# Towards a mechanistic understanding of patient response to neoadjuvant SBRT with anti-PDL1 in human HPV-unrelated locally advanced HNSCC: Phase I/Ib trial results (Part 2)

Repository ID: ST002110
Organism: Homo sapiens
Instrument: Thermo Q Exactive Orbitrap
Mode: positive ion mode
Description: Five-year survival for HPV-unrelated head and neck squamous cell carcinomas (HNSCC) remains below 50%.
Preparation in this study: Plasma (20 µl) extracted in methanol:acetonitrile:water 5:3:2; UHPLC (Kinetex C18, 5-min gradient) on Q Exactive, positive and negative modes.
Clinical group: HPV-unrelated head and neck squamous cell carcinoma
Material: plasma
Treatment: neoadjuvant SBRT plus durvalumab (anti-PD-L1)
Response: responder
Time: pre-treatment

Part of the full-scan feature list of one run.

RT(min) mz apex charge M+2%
1.85 277.101 1.6e5 - -
1.85 164.546 1.6e5 - -
1.85 290.054 1.6e5 - -
1.85 544.168 1.4e5 - -
1.85 578.139 1.4e5 - -
1.85 115.075 1.2e5 - -
1.85 135.080 1.1e5 - -
1.85 473.318 1.0e5 - -
1.85 198.149 8.7e4 - -
1.85 182.558 7.7e4 - -
1.85 514.186 4.6e5 1 -
1.85 142.086 4.2e5 - -
1.85 151.112 4.0e5 - -
1.85 513.247 3.2e5 - -
1.85 482.295 3.2e5 - -
1.85 133.101 2.6e5 - -
1.85 124.076 2.0e5 - -
1.85 471.277 2.0e5 - -
1.85 299.127 1.9e5 - -
1.85 489.227 1.7e5 - -
1.85 170.081 1.4e5 - -
1.85 96.081 1.3e5 - -
1.85 219.174 1.3e5 - -
1.85 146.117 1.1e5 - -
1.85 69.069 1.1e5 - -
1.85 338.232 1.0e5 - -
1.85 503.215 8.6e4 - -
1.85 283.037 7.6e4 - -
1.86 244.011 3.5e5 - -
1.86 335.078 3.3e5 - -
1.86 186.059 3.2e5 - -
1.86 525.180 2.6e5 - -
1.86 518.193 2.5e5 - -
1.86 527.182 2.5e5 - -
1.86 495.237 2.3e5 - -
1.86 337.076 2.1e5 - -
1.86 246.006 1.6e5 - -
1.86 242.011 1.6e5 - -
1.86 526.183 1.5e5 - -
1.86 466.313 1.3e5 - -
1.86 81.070 1.3e5 - -
1.86 113.517 1.3e5 - -
1.86 252.112 1.1e5 - -
1.86 241.014 1.0e5 - -
1.86 238.145 1.0e5 - -
1.86 186.558 4.4e5 - -
1.86 622.203 3.9e5 - -
1.86 621.205 3.8e5 - -
1.86 315.133 1.9e5 - -
1.86 289.057 1.3e5 - -
1.86 123.117 1.0e5 - -
1.86 602.353 5.9e4 - -
1.86 391.283 5.9e4 - -
1.87 315.143 5.0e5 - -
1.87 371.110 3.0e5 - -
1.87 687.283 2.4e5 - -
1.87 339.162 2.4e5 - -
1.87 199.169 2.2e5 - -
1.87 287.033 2.0e5 - -
1.87 227.127 1.8e5 - -
1.87 267.120 1.1e5 - -
1.87 334.185 1.1e5 - -
1.87 189.980 1.1e5 - -
1.87 127.112 1.0e5 - -
1.87 517.344 7.4e4 - -
1.87 165.031 7.2e4 - -
1.87 194.975 4.6e4 - -
1.87 390.071 4.7e5 - -
1.87 328.248 4.0e5 - -
1.87 520.339 3.0e5 1 -
1.87 389.073 2.9e5 - -
1.87 430.100 2.7e5 - -
1.87 208.015 2.5e5 - -
1.87 209.117 2.1e5 - -
1.87 387.073 1.9e5 - -
1.87 482.323 1.8e5 - -
1.87 507.232 1.8e5 1 -
1.87 190.979 1.6e5 - -
1.87 431.099 1.3e5 - -
1.87 181.988 1.3e5 - -
1.87 382.071 1.2e5 - -
1.87 135.117 1.1e5 - -
1.87 502.339 1.0e5 - -
1.87 384.274 8.9e4 - -
1.87 345.227 7.9e4 - -
1.87 182.018 7.7e4 - -
1.87 140.951 7.5e4 - -
1.87 183.101 6.7e4 - -
1.87 490.206 6.5e4 - -
1.87 90.055 6.2e4 - -
1.87 237.020 5.7e4 - -
1.87 136.062 5.5e4 - -
1.88 140.011 4.8e5 - -
1.88 208.073 4.5e5 - -
1.88 215.983 4.3e5 - -
1.88 226.012 3.9e5 - -
1.88 227.010 3.8e5 - -
1.88 174.957 2.9e5 - -
1.88 81.045 2.8e5 - -
1.88 132.035 2.8e5 - -
1.88 218.978 2.5e5 - -
1.88 357.278 2.4e5 - -
1.88 632.400 2.1e5 - -
1.88 217.979 1.8e5 - -
1.88 95.060 1.6e5 - -
1.88 105.042 1.6e5 - -
1.88 209.013 1.4e5 - -
1.88 380.255 1.4e5 - -
1.88 300.199 1.3e5 - -
1.88 157.994 1.3e5 - -
1.88 327.216 1.3e5 - -
1.88 182.022 1.2e5 - -
1.88 213.983 1.1e5 - -
1.88 176.953 1.1e5 - -
1.88 299.148 8.6e4 - -
1.88 108.023 8.5e4 - -
1.88 113.071 8.4e4 - -
1.88 145.122 8.2e4 - -
1.88 207.138 8.1e4 - -
1.88 98.013 7.7e4 - -
1.88 227.089 7.6e4 - -
1.88 367.209 7.5e4 - -
1.88 188.978 7.1e4 - -
1.88 149.988 7.1e4 - -
1.88 89.068 7.0e4 - -
1.88 393.198 7.0e4 - -
1.88 194.154 6.9e4 - -
1.88 309.227 6.9e4 - -
1.88 123.040 6.7e4 - -
1.88 99.959 6.4e4 - -
1.88 195.020 6.4e4 - -
1.88 224.011 6.4e4 - -
1.88 70.492 6.3e4 - -
1.88 584.342 5.9e4 - -
1.88 165.991 5.9e4 - -
1.88 235.133 5.9e4 - -
1.88 181.122 4.9e4 - -
1.88 141.989 4.8e4 - -
1.88 116.070 8.3e4 - -
1.88 118.527 7.1e4 - -
1.88 219.976 6.9e4 - -
1.88 201.112 6.9e4 - -
1.88 368.021 4.7e4 - -
1.89 336.063 2.3e5 - -
1.89 229.143 1.8e5 - -
1.89 207.101 1.3e5 - -
1.89 588.236 8.8e4 - -
1.89 152.047 5.2e4 - -
1.89 212.164 5.2e4 - -
1.89 626.354 4.0e4 - -
1.89 291.180 4.9e5 - -
1.89 101.071 4.8e5 - -
1.89 436.253 4.7e5 - -
1.89 524.798 4.1e5 2 -
1.89 90.507 3.8e5 - -
1.89 336.238 2.8e5 - -
1.89 386.289 2.4e5 - -
1.89 524.298 2.4e5 - -
1.89 318.657 2.4e5 2 -
1.89 296.146 2.3e5 2 -
1.89 330.264 2.2e5 - -
1.89 599.262 2.0e5 1 -
1.89 110.522 1.9e5 - -
1.89 185.114 1.7e5 - -
1.89 366.264 1.5e5 - -
1.89 589.234 1.4e5 - -
1.89 306.152 1.4e5 - -
1.89 590.233 1.3e5 - -
1.89 225.112 1.3e5 - -
1.89 598.264 1.2e5 - -
1.89 813.683 1.1e5 1 -
1.89 164.136 1.0e5 - -
1.89 180.159 9.9e4 - -
1.89 115.086 9.4e4 - -
1.89 478.328 8.9e4 - -
1.89 171.138 7.1e4 - -
1.89 118.028 5.7e4 - -
1.89 295.648 5.6e4 - -
1.89 71.072 4.8e4 - -
1.89 130.122 4.7e4 - -
1.90 391.196 4.5e5 1 -
1.90 102.066 9.9e4 - -
1.90 104.107 6.5e4 - -
1.91 264.268 3.1e5 - -
1.91 301.284 2.0e5 - -
1.91 302.214 1.9e5 - -
1.91 290.268 2.0e5 - -
1.91 363.217 1.3e5 - -
1.91 139.112 8.6e4 - -
1.91 131.956 2.8e4 - -
1.92 197.117 4.6e5 - -
1.92 191.106 4.1e5 1 -
1.92 419.100 3.9e5 1 -
1.92 101.060 3.4e5 - -
1.92 777.284 2.9e5 - -
1.92 499.348 2.8e5 - -
1.92 183.078 2.7e5 - -
1.92 410.102 2.3e5 - -
1.92 69.070 2.1e5 - -
1.92 415.104 2.0e5 - -
1.92 765.329 1.9e5 - -
1.92 422.099 1.7e5 - -
1.92 69.069 1.5e5 - -
1.92 229.569 1.4e5 - -
1.92 454.079 1.3e5 1 -
1.92 458.131 1.1e5 - -
1.92 705.581 1.0e5 - -
1.92 807.572 8.2e4 - -
1.92 98.079 8.1e4 - -
1.92 457.221 7.3e4 - -
1.92 757.621 6.6e4 - -
1.92 285.289 5.2e4 - -
1.92 778.282 4.0e5 1 -
1.92 111.044 3.3e5 - -
1.92 184.073 2.9e5 - -
1.92 399.141 2.6e5 - -
1.92 367.193 1.9e5 - -
1.92 142.123 1.5e5 - -
1.92 325.164 1.3e5 - -
1.92 913.435 1.1e5 - -
1.92 732.608 8.5e4 - -
1.92 392.279 6.3e4 - -
1.92 272.258 5.7e4 - -
1.92 151.112 4.9e4 - -
1.92 510.355 4.3e4 - -
1.92 456.315 4.3e4 - -
1.92 646.415 3.5e4 - -
1.93 356.279 1.6e5 - -
1.93 200.164 1.1e5 - -
1.93 125.000 8.4e4 - -
1.93 689.559 8.3e4 1 -
1.93 122.096 5.5e4 - -
1.93 226.180 3.8e5 - -
1.93 558.290 1.6e5 - -
1.93 347.221 1.6e5 - -
1.93 129.127 1.4e5 - -
1.93 381.167 9.7e4 - -
1.93 133.960 5.2e4 - -
1.94 171.149 3.8e5 - -
1.94 158.998 3.8e5 - -
1.94 244.190 3.3e5 - -
1.94 512.334 1.9e5 - -
1.94 160.996 1.7e5 - -
1.94 255.206 1.5e5 - -
1.94 806.568 1.3e5 - -
1.94 812.615 1.1e5 - -
1.94 811.667 9.7e4 - -
1.94 223.132 8.5e4 - -
1.94 545.340 8.2e4 - -
1.94 315.133 6.7e4 - -
1.94 537.807 6.1e4 2 -
1.94 211.133 5.6e4 - -
1.94 362.215 5.6e4 - -
1.94 129.958 5.3e4 - -
1.94 525.800 5.2e4 - -
1.94 83.039 4.4e4 - -
1.94 85.061 4.3e4 - -
1.94 182.017 4.0e4 - -
1.94 541.225 2.2e5 - -
1.94 112.520 1.1e5 - -
1.94 155.107 6.7e4 - -
1.94 229.143 6.2e4 - -
1.94 214.253 6.0e4 - -
1.94 375.201 5.5e4 - -
1.95 544.337 3.0e5 - -
1.95 675.543 2.6e5 1 -
1.95 290.139 2.6e5 2 -
1.95 808.584 2.5e5 1 -
1.95 186.131 1.5e5 - -
1.95 732.553 1.5e5 1 -
1.95 289.641 1.4e5 - -
1.95 475.147 1.3e5 - -
1.95 914.559 1.3e5 1 -
1.95 519.243 1.2e5 - -
1.95 330.246 1.2e5 - -
1.95 394.295 1.1e5 - -
1.95 392.227 1.1e5 - -
1.95 785.652 1.1e5 - -
1.95 310.154 1.0e5 - -
1.95 131.962 1.0e5 - -
1.95 177.091 7.4e4 - -
1.95 310.654 7.3e4 2 -
1.95 813.619 5.9e4 - -
1.95 343.285 5.7e4 - -
1.95 181.122 5.4e4 - -
1.95 759.635 5.4e4 - -
1.95 730.537 5.3e4 - -
1.95 744.553 5.1e4 - -
1.95 126.972 4.7e4 - -
1.95 588.236 4.7e4 - -
1.95 199.133 4.6e4 - -
1.95 233.914 4.5e4 - -
1.95 83.123 4.4e4 - -
1.95 466.329 4.3e4 - -
1.95 537.307 4.3e4 - -
1.95 766.572 4.2e4 - -
1.95 373.274 3.8e4 - -
1.95 102.055 3.3e4 - -
1.95 185.007 3.1e4 - -
1.95 132.957 2.9e4 - -
1.96 269.258 4.0e5 1 -
1.96 731.605 2.3e5 - -
1.96 756.553 1.2e5 - -
1.96 258.590 9.5e4 - -
1.96 457.182 7.1e4 - -
1.96 352.291 6.4e4 - -
1.96 936.541 6.0e4 - -
1.96 734.567 5.6e4 1 -
1.96 148.987 5.4e4 - -
1.96 812.671 5.4e4 - -
1.96 342.278 4.2e4 - -
1.96 213.196 4.0e4 - -
1.96 256.190 3.8e4 - -
1.96 400.763 2.7e4 - -
1.96 396.310 1.3e5 - -
1.96 302.305 1.0e5 - -
1.96 586.357 1.0e5 - -
1.96 275.185 8.8e4 - -
1.96 227.200 4.2e4 - -
1.97 223.096 1.0e5 - -
1.97 181.086 8.5e4 - -
1.97 214.180 6.7e4 - -
1.97 357.278 5.3e4 - -
1.98 343.295 1.8e5 1 -
1.98 560.260 1.7e4 - -
1.98 583.254 1.5e5 1 -
1.98 300.289 8.7e4 - -
1.98 422.325 8.6e4 - -
1.98 209.153 2.8e4 - -
1.98 282.279 2.4e4 - -
1.98 113.071 2.3e4 - -
1.98 205.122 2.1e4 - -
1.98 406.242 1.8e4 - -
1.99 372.310 1.3e5 - -
1.99 193.122 3.3e4 - -
1.99 636.758 2.2e4 - -
1.99 547.274 4.9e5 1 -
1.99 90.507 8.5e4 - -
1.99 510.354 3.5e4 - -
1.99 144.940 2.1e4 - -
1.99 830.566 1.5e4 - -
2.00 304.299 2.7e5 1 -
2.00 156.138 1.0e5 - -
2.00 494.295 7.3e4 - -
2.00 499.251 3.3e4 - -
2.00 197.165 2.5e4 - -
2.00 742.537 1.8e4 - -
2.00 299.109 1.5e4 - -
2.00 814.625 1.5e4 - -
2.00 398.326 3.5e5 1 -
2.00 403.232 2.4e5 1 -
2.00 420.258 2.4e5 - -
2.00 480.344 1.9e5 1 -
2.00 313.237 1.8e5 - -
2.00 331.247 1.4e5 - -
2.00 448.341 1.3e5 - -
2.00 295.226 9.2e4 - -
2.00 258.279 7.3e4 - -
2.00 257.174 6.2e4 - -
2.00 425.214 6.1e4 - -
2.00 163.112 3.0e4 - -
2.00 750.542 2.6e4 - -
2.00 329.270 2.4e4 - -
2.00 401.263 2.2e4 - -
2.00 352.224 2.1e4 - -
2.00 752.555 2.0e4 - -
2.00 343.787 1.9e4 - -
2.00 141.994 1.8e4 - -
2.00 546.353 1.7e4 - -
2.00 767.577 1.5e4 - -
2.00 125.096 1.5e4 - -
2.00 783.633 1.4e4 - -
2.01 256.299 9.1e4 - -
2.01 104.107 2.4e4 - -
2.01 136.022 2.3e4 - -
2.02 464.285 2.6e5 1 -
2.02 447.258 2.0e5 1 -
2.02 469.240 1.6e5 1 -
2.02 272.258 4.7e4 - -
2.02 429.247 3.6e4 - -
2.02 422.099 1.5e4 - -
2.02 622.342 1.5e5 1 7
2.02 627.298 1.0e5 - -
2.02 84.066 2.1e4 - -
2.02 691.266 2.0e4 - -
2.02 400.763 1.6e4 - -
2.03 228.196 2.7e5 1 -
2.03 450.357 3.7e4 - -
2.03 250.177 2.5e4 - -
2.03 211.169 1.2e4 - -
2.03 193.159 1.1e4 - -
2.03 548.370 3.2e4 - -
2.03 140.996 1.0e4 - -
2.05 450.321 4.8e4 - -
2.05 432.310 2.7e4 - -
2.05 750.389 2.0e4 - -
2.05 400.342 2.6e5 1 -
2.05 402.357 1.1e5 1 -
2.05 279.093 1.1e5 - -
2.05 332.330 1.0e5 1 -
